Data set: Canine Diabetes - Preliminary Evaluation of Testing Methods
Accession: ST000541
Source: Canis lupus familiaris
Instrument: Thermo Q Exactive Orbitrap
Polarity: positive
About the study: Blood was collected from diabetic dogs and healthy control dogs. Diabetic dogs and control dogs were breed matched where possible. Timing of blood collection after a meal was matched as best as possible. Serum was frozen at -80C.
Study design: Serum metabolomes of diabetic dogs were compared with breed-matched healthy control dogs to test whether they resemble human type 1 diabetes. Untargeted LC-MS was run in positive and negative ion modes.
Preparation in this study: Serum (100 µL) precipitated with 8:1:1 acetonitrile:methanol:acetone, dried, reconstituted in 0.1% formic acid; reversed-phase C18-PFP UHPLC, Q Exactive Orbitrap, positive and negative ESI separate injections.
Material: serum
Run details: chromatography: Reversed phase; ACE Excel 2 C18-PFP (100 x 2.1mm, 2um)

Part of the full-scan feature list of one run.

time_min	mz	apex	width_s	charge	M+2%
12.61	89.5066	1.5e6	6	-	-
12.63	209.1167	2.4e6	2	1	1
12.65	518.3232	6.8e6	2	1	-
12.67	542.3229	1.6e7	2	1	7
12.67	299.6247	1.8e6	2	2	-
12.68	290.6383	3.5e6	2	2	-
12.68	564.3048	2.0e6	2	1	-
12.72	89.5065	1.5e6	1	-	-
12.76	295.1894	6.1e6	2	1	2
12.80	494.3230	5.3e6	6	1	5
12.82	263.1997	1.3e7	2	1	2
12.83	140.0679	1.6e6	7	1	-
12.84	89.5065	1.5e6	1	-	-
12.88	89.5066	1.5e6	2	-	-
12.90	89.5066	1.7e6	1	-	-
12.91	110.0201	1.3e7	100	-	-
12.91	89.5066	1.6e6	2	-	-
12.95	299.2571	1.8e6	2	1	3
12.96	542.3205	1.9e6	2	1	-
12.97	520.3386	1.7e7	3	1	5
12.97	279.6462	2.7e6	3	1	-
12.97	288.6325	2.1e6	3	2	-
12.98	544.3385	5.9e6	3	1	6
12.99	568.3384	2.1e6	3	1	8
13.01	81.5204	3.1e6	4	-	-
13.03	478.2918	5.9e6	3	1	5
13.04	89.5065	1.6e6	1	-	-
13.04	526.2917	3.5e6	2	1	6
13.04	502.2917	2.4e6	2	1	12
13.04	482.3231	1.8e6	3	1	4
13.05	81.5204	3.2e6	3	-	-
13.06	89.5066	1.5e6	4	-	-
13.10	81.5204	1.8e6	3	-	-
13.11	568.3381	9.0e6	2	1	-
13.11	300.6325	1.6e6	3	2	-
13.11	544.3382	2.4e7	3	1	6
13.11	291.6460	1.7e6	3	1	1
13.12	520.3388	9.9e7	3	1	5
13.12	83.0603	2.5e7	4	1	-
13.12	542.3204	3.5e6	4	1	-
13.13	279.6462	6.9e6	4	2	-
13.13	287.6325	2.9e6	4	2	-
13.13	289.6302	2.8e6	4	-	-
13.13	288.6326	6.5e6	4	2	-
13.18	89.5066	1.6e6	5	-	-
13.19	81.5204	2.9e6	5	-	-
13.19	183.0800	2.5e6	3	1	-
13.22	358.2940	4.7e6	3	1	3
13.25	89.5066	1.6e6	3	-	-
13.28	81.5204	3.0e6	5	-	-
13.28	89.5066	1.7e6	4	-	-
13.33	89.5066	1.5e6	2	-	-
13.33	570.3539	6.2e6	3	1	7
13.37	496.3384	1.6e7	3	1	5
13.37	518.3205	1.5e6	3	1	-
13.39	195.1011	1.9e7	2	1	1
13.39	89.5065	1.5e6	2	-	-
13.40	81.5204	2.3e6	5	-	-
13.44	454.2916	4.2e6	3	1	4
13.46	546.3539	4.3e6	3	1	6
13.49	81.5204	2.3e6	3	-	-
13.49	91.5044	1.6e6	25	-	-
13.49	89.5066	1.6e6	5	-	-
13.54	317.6590	3.0e6	4	2	-
13.55	496.3386	1.1e8	3	1	5
13.55	83.0603	2.4e7	5	1	-
13.55	991.6709	5.4e6	2	1	18
13.55	306.1510	1.5e6	3	2	-
13.56	518.3202	3.8e6	5	1	-
13.56	111.0386	2.8e6	7	-	-
13.56	297.1458	2.4e6	6	2	-
13.56	288.1593	2.3e6	5	2	-
13.56	296.1457	2.2e6	5	-	-
13.58	522.3539	9.9e6	4	1	5
13.60	399.2493	6.0e6	2	1	3
13.60	421.2312	1.6e6	2	1	4
13.60	81.5203	1.5e6	4	-	-
13.63	480.3074	5.2e6	3	1	5
13.66	81.5204	1.8e6	5	-	-
13.69	281.2466	1.7e6	2	1	2
13.73	289.6403	4.5e6	5	2	-
13.74	522.3542	8.4e7	4	1	6
13.74	288.6403	2.4e6	5	2	-
13.74	290.6379	1.7e6	5	-	-
13.75	544.3359	3.1e6	6	1	-
13.75	310.1535	2.9e6	4	-	-
13.75	280.6540	2.7e6	5	2	-
13.82	111.5217	4.1e6	42	-	-
13.82	81.5204	1.7e6	3	-	-
13.84	111.5217	4.1e6	2	-	-
13.85	81.5204	1.5e6	11	-	-
13.89	111.5217	4.0e6	2	-	-
13.90	111.5217	4.0e6	1	-	-
13.92	303.2309	3.1e6	2	1	2
13.93	111.5217	4.0e6	2	-	-
13.96	111.5216	4.1e6	1	-	-
13.98	111.5217	4.4e6	2	-	-
14.00	548.3697	1.9e6	3	1	7
14.02	109.5218	5.6e6	63	-	-
14.02	111.5217	4.4e6	3	-	-
14.08	510.3543	6.4e6	4	1	6
14.13	111.5217	4.6e6	7	-	-
14.18	111.5217	4.3e6	1	-	-
14.19	221.1166	3.0e6	2	1	1
14.19	294.2055	2.1e6	2	1	2
14.20	235.1685	3.0e6	2	1	1
14.22	111.5217	4.8e6	3	-	-
14.27	111.5217	4.4e6	2	-	-
14.33	111.5217	4.8e6	8	-	-
14.41	111.5216	4.3e6	1	-	-
14.44	524.3697	1.7e7	4	1	6
14.44	311.1613	1.6e6	4	2	-
14.47	482.3229	6.7e6	3	1	5
14.52	111.5217	4.6e6	9	-	-
14.63	524.3700	1.2e8	5	1	6
14.63	546.3515	4.2e6	6	1	6
14.63	320.1665	1.8e6	4	2	-
14.63	332.6723	1.5e6	6	2	-
14.64	331.6745	3.6e6	6	2	-
14.64	552.3292	1.7e6	4	2	-
14.66	311.1611	2.5e6	8	-	-
14.71	279.1583	4.7e6	2	1	2
14.71	149.0229	2.0e6	2	1	-
14.73	550.3853	3.0e6	5	1	-
14.75	330.3356	2.9e6	4	-	-
14.78	111.5217	4.4e6	13	-	-
14.88	111.5217	4.5e6	6	-	-
14.93	83.0603	2.7e7	10	-	-
14.94	244.2902	3.6e6	5	1	-
14.95	242.2835	2.6e8	5	1	-
14.95	84.0636	1.6e6	10	-	-
15.01	111.5217	5.1e6	19	-	-
15.20	111.5217	4.5e6	1	-	-
15.24	111.5217	4.6e6	9	-	-
15.33	303.2309	2.5e6	2	1	2
15.38	111.5217	4.8e6	2	-	-
15.44	111.5217	4.7e6	3	-	-
15.46	782.5678	5.1e6	108	1	-
15.46	279.2310	3.4e6	2	1	2
15.46	335.1504	2.4e6	3	1	39
15.47	111.5217	4.5e6	2	-	-
15.51	111.5217	4.9e6	4	-	-
15.63	111.5217	5.2e6	8	-	-
15.68	111.5217	4.9e6	1	-	-
15.71	111.5217	5.1e6	2	-	-
15.72	111.5217	5.0e6	1	-	-
15.74	329.2464	1.9e6	3	-	-
15.78	111.5217	5.1e6	5	-	-
15.86	111.5217	5.4e6	4	-	-
15.90	111.5216	5.2e6	1	-	-
15.91	808.5828	1.8e6	135	-	-
15.92	111.5216	5.0e6	1	-	-
15.95	111.5217	5.1e6	2	-	-
15.97	111.5217	5.4e6	1	-	-
15.98	305.2464	2.5e6	3	1	2
15.98	434.2285	4.7e6	92	-	-
15.99	111.5217	5.1e6	1	-	-
15.99	256.2625	1.6e6	3	1	1
16.08	111.5217	5.4e6	9	-	-
16.08	282.2781	1.7e6	3	1	-
16.10	85.0759	2.1e6	1	-	-
16.16	111.5217	5.0e6	3	-	-
16.20	85.0759	1.7e6	1	-	-
16.22	369.3504	4.6e6	56	-	-
16.22	337.1659	3.5e6	4	1	38
16.22	804.5494	2.3e6	4	1	-
16.24	111.5217	4.9e6	3	-	-
16.25	111.5216	5.2e6	1	-	-
16.31	111.5217	5.6e6	3	-	-
16.31	85.0759	1.8e6	1	1	-
16.34	111.5217	5.3e6	5	-	-
16.34	269.2254	5.0e6	3	1	2
16.46	111.5217	5.5e6	5	-	-
16.50	111.5217	5.3e6	2	-	-
16.52	99.5121	2.4e6	128	-	-
16.56	111.5217	5.5e6	5	-	-
16.56	91.5043	2.4e6	128	-	-
16.61	111.5217	5.3e6	1	-	-
16.63	391.2830	1.9e6	6	1	4
16.64	111.5217	5.6e6	2	-	-
16.66	111.5217	5.4e6	2	-	-
16.71	111.5217	5.6e6	2	-	-
16.71	111.0202	7.3e7	141	-	-
16.71	90.5066	6.6e6	141	-	-
16.72	112.0176	2.8e7	141	-	-
16.72	111.5217	5.5e6	2	-	-
16.72	113.0163	4.3e6	141	-	-
16.72	112.5192	2.7e6	140	-	-
16.77	111.5217	5.2e6	2	-	-
16.80	806.5674	2.2e6	42	-	-
16.82	111.5217	5.3e6	13	-	-
16.83	338.3405	3.3e6	5	1	-
16.84	131.5333	2.8e7	47	-	-
16.84	132.5309	1.1e7	47	-	-
16.84	91.5043	2.2e6	13	-	-
16.85	184.9850	6.0e6	46	-	-
16.85	186.9805	2.3e6	46	-	-
16.85	226.0114	2.2e6	29	-	-
16.87	247.1658	1.5e6	104	-	-
16.87	105.0422	3.1e6	21	-	-
